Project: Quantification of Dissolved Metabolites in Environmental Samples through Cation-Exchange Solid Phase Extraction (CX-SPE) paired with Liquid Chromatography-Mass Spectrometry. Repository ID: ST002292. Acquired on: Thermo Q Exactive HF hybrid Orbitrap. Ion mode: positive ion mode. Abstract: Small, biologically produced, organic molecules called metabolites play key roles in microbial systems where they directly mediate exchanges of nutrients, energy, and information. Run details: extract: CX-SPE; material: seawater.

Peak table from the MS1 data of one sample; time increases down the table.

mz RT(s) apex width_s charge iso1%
81.071 105 3.7e4 15 - -
106.053 106 9.2e4 489 - -
190.123 106 8.5e4 16 - -
208.155 106 7.6e4 16 - -
166.144 106 7.5e4 5 - -
503.124 106 7.2e4 20 - -
208.170 106 7.1e4 11 - -
123.117 106 6.3e4 21 - -
151.112 106 5.8e4 18 - -
250.144 106 5.0e4 15 - -
123.044 106 4.8e4 5 - -
234.149 106 4.8e4 9 - -
397.974 106 4.7e4 31 - -
396.169 106 4.7e4 17 - -
155.107 106 9.5e4 9 - -
446.168 106 8.7e4 103 - -
131.107 106 8.6e4 16 - -
124.112 106 7.4e4 12 - -
174.149 106 6.9e4 9 - -
93.070 106 4.9e4 16 - -
197.117 106 4.7e4 21 - -
241.228 107 1.0e5 8 - -
237.170 107 1.0e5 9 - -
150.092 107 9.1e4 17 - -
262.144 107 6.5e4 44 - -
201.091 107 6.0e4 9 - -
177.128 107 5.5e4 16 - -
65.027 107 5.5e4 473 - -
105.070 107 5.5e4 31 - -
137.096 107 4.7e4 37 - -
218.118 107 4.7e4 17 - -
202.123 107 4.4e4 20 - -
107.061 108 8.6e4 74 - -
96.056 108 8.1e4 18 - -
243.226 108 7.4e4 9 - -
164.107 108 7.0e4 16 - -
354.312 108 6.6e4 6 - -
170.154 108 6.3e4 20 - -
133.101 108 5.6e4 16 - -
227.471 108 5.6e4 15 - -
175.075 108 5.5e4 15 - -
401.248 108 5.4e4 122 - -
294.952 108 4.8e4 32 - -
229.228 108 4.7e4 8 - -
165.091 108 4.6e4 18 - -
678.996 108 4.5e4 17 - -
286.249 108 3.9e4 39 - -
183.521 109 7.2e4 9 - -
218.139 109 6.4e4 11 - -
184.822 109 5.9e4 9 - -
204.138 109 4.8e4 15 - -
60.067 109 4.6e4 125 - -
141.091 109 4.6e4 24 - -
234.113 109 4.6e4 17 - -
230.118 109 4.4e4 18 - -
264.160 109 4.0e4 22 - -
168.065 109 3.6e4 6 - -
506.206 109 3.0e4 6 - -
149.096 110 8.7e4 13 - -
165.102 110 8.6e4 35 - -
196.118 110 7.4e4 5 - -
220.133 110 7.3e4 24 - -
179.092 110 6.0e4 4 - -
98.097 110 5.8e4 23 - -
214.180 110 5.1e4 23 - -
200.071 110 4.9e4 9 - -
159.102 110 4.9e4 5 - -
447.161 110 4.6e4 26 - -
158.097 110 4.3e4 18 - -
223.154 111 9.3e4 13 - -
215.125 111 8.4e4 6 - -
166.123 111 6.9e4 25 - -
190.086 111 6.4e4 16 - -
161.060 111 4.4e4 8 - -
590.064 111 3.8e4 12 - -
131.118 112 9.7e4 8 - -
210.149 112 7.2e4 14 - -
180.139 112 6.0e4 16 - -
218.175 112 5.3e4 9 - -
275.278 112 3.7e4 23 - -
156.081 112 3.5e4 7 - -
438.179 112 3.2e4 20 - -
153.077 112 3.1e4 8 - -
168.138 113 8.8e4 20 - -
134.090 113 7.4e4 10 - -
206.118 113 6.9e4 19 - -
187.080 113 6.4e4 5 - -
260.165 113 5.3e4 9 - -
256.059 113 5.1e4 11 - -
236.128 113 5.0e4 26 - -
228.160 113 4.8e4 28 - -
458.025 113 4.5e4 29 - -
216.102 113 4.2e4 22 - -
84.081 113 4.2e4 36 - -
327.202 113 3.9e4 8 - -
346.270 113 3.5e4 5 - -
266.139 113 3.3e4 14 - -
242.139 113 2.8e4 11 - -
104.037 114 8.9e4 565 - -
103.076 114 7.8e4 7 - -
